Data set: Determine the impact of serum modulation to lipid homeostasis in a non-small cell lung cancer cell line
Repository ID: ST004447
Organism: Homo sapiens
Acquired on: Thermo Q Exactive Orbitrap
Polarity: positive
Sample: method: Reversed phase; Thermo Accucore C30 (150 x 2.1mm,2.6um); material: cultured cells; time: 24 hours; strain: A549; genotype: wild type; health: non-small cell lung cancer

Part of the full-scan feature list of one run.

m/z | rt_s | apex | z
343.136 | 134 | 2.1e5 | -
227.127 | 134 | 2.0e5 | -
244.154 | 134 | 2.0e5 | -
407.167 | 134 | 2.0e5 | -
421.183 | 134 | 2.0e5 | -
338.217 | 134 | 1.9e5 | -
363.141 | 134 | 1.9e5 | -
306.154 | 134 | 1.9e5 | -
362.180 | 134 | 1.8e5 | -
367.136 | 134 | 1.8e5 | -
265.143 | 134 | 1.8e5 | -
253.143 | 134 | 1.8e5 | -
661.245 | 134 | 1.7e5 | -
294.191 | 134 | 1.7e5 | -
490.264 | 134 | 1.7e5 | -
344.170 | 134 | 1.6e5 | -
288.144 | 134 | 1.5e5 | -
466.264 | 134 | 1.5e5 | -
261.130 | 134 | 1.5e5 | -
225.112 | 134 | 1.4e5 | -
313.125 | 134 | 1.4e5 | -
437.178 | 134 | 1.4e5 | -
235.133 | 134 | 1.4e5 | -
260.185 | 134 | 1.3e5 | -
205.097 | 134 | 1.3e5 | -
293.099 | 134 | 1.3e5 | -
229.143 | 134 | 1.2e5 | -
303.199 | 134 | 1.2e5 | -
347.146 | 134 | 1.2e5 | -
245.138 | 134 | 1.2e5 | -
272.185 | 134 | 1.2e5 | -
428.227 | 134 | 1.2e5 | -
469.204 | 134 | 1.1e5 | -
350.180 | 134 | 1.1e5 | -
231.122 | 134 | 1.0e5 | -
353.157 | 135 | 8.6e5 | 1
369.188 | 135 | 7.9e5 | -
383.204 | 135 | 7.3e5 | -
397.183 | 135 | 6.9e5 | -
304.175 | 135 | 6.1e5 | -
351.177 | 135 | 5.8e5 | -
288.180 | 135 | 4.9e5 | -
327.177 | 135 | 4.9e5 | -
262.164 | 135 | 4.8e5 | -
409.183 | 135 | 4.3e5 | -
413.214 | 135 | 4.1e5 | -
346.186 | 135 | 3.8e5 | -
269.136 | 135 | 3.7e5 | -
306.191 | 135 | 3.6e5 | -
307.151 | 135 | 3.2e5 | -
313.104 | 135 | 3.2e5 | -
349.162 | 135 | 2.9e5 | -
258.170 | 135 | 2.6e5 | -
381.131 | 135 | 2.4e5 | -
488.285 | 135 | 2.4e5 | -
351.120 | 135 | 2.2e5 | -
427.193 | 135 | 2.2e5 | -
301.164 | 135 | 1.9e5 | -
337.104 | 135 | 1.9e5 | -
413.178 | 135 | 1.9e5 | -
432.222 | 135 | 1.8e5 | -
387.199 | 135 | 1.7e5 | -
465.209 | 135 | 1.7e5 | -
234.133 | 135 | 1.6e5 | -
431.167 | 135 | 1.5e5 | -
213.112 | 135 | 1.4e5 | -
385.125 | 135 | 1.4e5 | -
485.272 | 135 | 1.4e5 | -
264.144 | 135 | 1.4e5 | -
548.306 | 135 | 1.3e5 | -
293.078 | 135 | 1.3e5 | -
374.180 | 135 | 1.3e5 | -
472.253 | 135 | 1.2e5 | -
281.078 | 135 | 1.1e5 | -
495.219 | 135 | 1.1e5 | -
367.172 | 136 | 9.7e5 | -
395.204 | 136 | 4.9e5 | -
327.141 | 136 | 3.7e5 | -
363.177 | 136 | 3.4e5 | -
469.240 | 136 | 2.5e5 | -
451.230 | 136 | 2.2e5 | -
465.245 | 136 | 1.8e5 | -
311.183 | 136 | 1.6e5 | -
479.225 | 136 | 1.5e5 | -
355.211 | 136 | 1.5e5 | -
319.151 | 136 | 1.4e5 | -
555.277 | 136 | 1.4e5 | -
287.149 | 136 | 1.3e5 | -
215.125 | 136 | 1.3e5 | -
249.148 | 136 | 1.2e5 | -
385.220 | 136 | 2.7e5 | -
467.225 | 136 | 2.4e5 | -
401.214 | 136 | 2.2e5 | -
460.253 | 136 | 2.1e5 | -
504.280 | 136 | 2.1e5 | -
478.264 | 136 | 1.8e5 | -
377.236 | 136 | 1.7e5 | -
615.403 | 136 | 1.6e5 | -
251.164 | 136 | 1.3e5 | -
525.266 | 136 | 1.2e5 | -
459.256 | 136 | 1.2e5 | -
536.306 | 136 | 1.1e5 | -
421.262 | 136 | 1.1e5 | -
355.115 | 137 | 5.8e5 | -
339.178 | 137 | 5.4e5 | -
365.193 | 137 | 4.9e5 | -
369.131 | 137 | 4.7e5 | -
357.188 | 137 | 3.4e5 | -
299.146 | 137 | 2.8e5 | -
380.227 | 137 | 2.7e5 | -
302.159 | 137 | 2.6e5 | -
474.269 | 137 | 2.3e5 | -
446.238 | 137 | 2.2e5 | -
495.256 | 137 | 2.2e5 | -
497.271 | 137 | 2.1e5 | -
453.245 | 137 | 2.1e5 | -
422.238 | 137 | 2.0e5 | -
391.172 | 137 | 1.8e5 | -
335.189 | 137 | 1.6e5 | -
464.249 | 137 | 1.5e5 | -
293.172 | 137 | 1.5e5 | -
211.133 | 137 | 1.4e5 | -
403.172 | 137 | 1.4e5 | -
527.282 | 137 | 1.2e5 | -
479.260 | 137 | 1.1e5 | -
289.164 | 137 | 1.1e5 | -
509.272 | 137 | 1.1e5 | -
336.201 | 137 | 9.7e5 | -
339.120 | 137 | 8.8e5 | 1
399.198 | 137 | 7.2e5 | 1
425.214 | 137 | 6.9e5 | -
441.209 | 137 | 4.6e5 | -
309.167 | 137 | 4.3e5 | -
363.220 | 137 | 3.5e5 | -
407.203 | 137 | 3.2e5 | -
283.153 | 137 | 2.7e5 | -
443.225 | 137 | 2.6e5 | -
499.251 | 137 | 2.4e5 | -
283.094 | 137 | 2.2e5 | -
255.123 | 137 | 2.0e5 | -
367.115 | 137 | 2.0e5 | -
279.159 | 137 | 2.0e5 | -
356.206 | 137 | 1.6e5 | -
337.141 | 137 | 1.6e5 | -
347.225 | 137 | 1.6e5 | -
428.264 | 137 | 1.5e5 | -
370.222 | 137 | 1.5e5 | -
405.188 | 137 | 1.5e5 | -
307.094 | 137 | 1.4e5 | -
494.295 | 137 | 1.3e5 | -
441.152 | 137 | 1.3e5 | -
423.141 | 137 | 1.3e5 | -
480.280 | 137 | 1.2e5 | -
429.152 | 137 | 1.2e5 | -
352.232 | 137 | 1.2e5 | -
348.165 | 137 | 1.1e5 | -
534.290 | 137 | 1.1e5 | -
333.210 | 137 | 1.0e5 | -
433.183 | 137 | 1.0e5 | -
388.232 | 138 | 5.8e5 | -
325.105 | 138 | 3.7e5 | -
371.146 | 138 | 3.5e5 | -
350.217 | 138 | 3.4e5 | -
490.301 | 138 | 3.2e5 | -
341.195 | 138 | 3.2e5 | -
257.138 | 138 | 2.4e5 | -
271.154 | 138 | 2.3e5 | -
328.211 | 138 | 1.8e5 | -
365.136 | 138 | 1.7e5 | -
335.183 | 138 | 1.7e5 | -
301.104 | 138 | 1.4e5 | -
546.327 | 138 | 1.4e5 | -
499.287 | 138 | 1.4e5 | -
419.203 | 138 | 1.3e5 | -
471.219 | 138 | 1.2e5 | -
522.291 | 138 | 1.2e5 | -
419.247 | 138 | 1.2e5 | -
409.219 | 138 | 3.8e5 | -
399.236 | 138 | 1.5e5 | -
449.214 | 138 | 1.4e5 | -
501.267 | 138 | 1.3e5 | -
548.343 | 138 | 1.2e5 | -
557.293 | 138 | 1.1e5 | -
404.227 | 139 | 4.7e5 | -
427.230 | 139 | 3.6e5 | -
441.245 | 139 | 3.5e5 | -
394.243 | 139 | 3.5e5 | -
395.146 | 139 | 2.8e5 | -
421.219 | 139 | 2.5e5 | -
311.125 | 139 | 2.2e5 | -
411.141 | 139 | 2.0e5 | -
411.235 | 139 | 1.9e5 | -
471.256 | 139 | 1.9e5 | -
223.133 | 139 | 1.6e5 | -
502.300 | 139 | 1.6e5 | -
329.136 | 139 | 1.4e5 | -
368.176 | 139 | 1.4e5 | -
417.188 | 139 | 1.4e5 | -
463.230 | 139 | 1.1e5 | -
817.425 | 139 | 1.0e5 | -
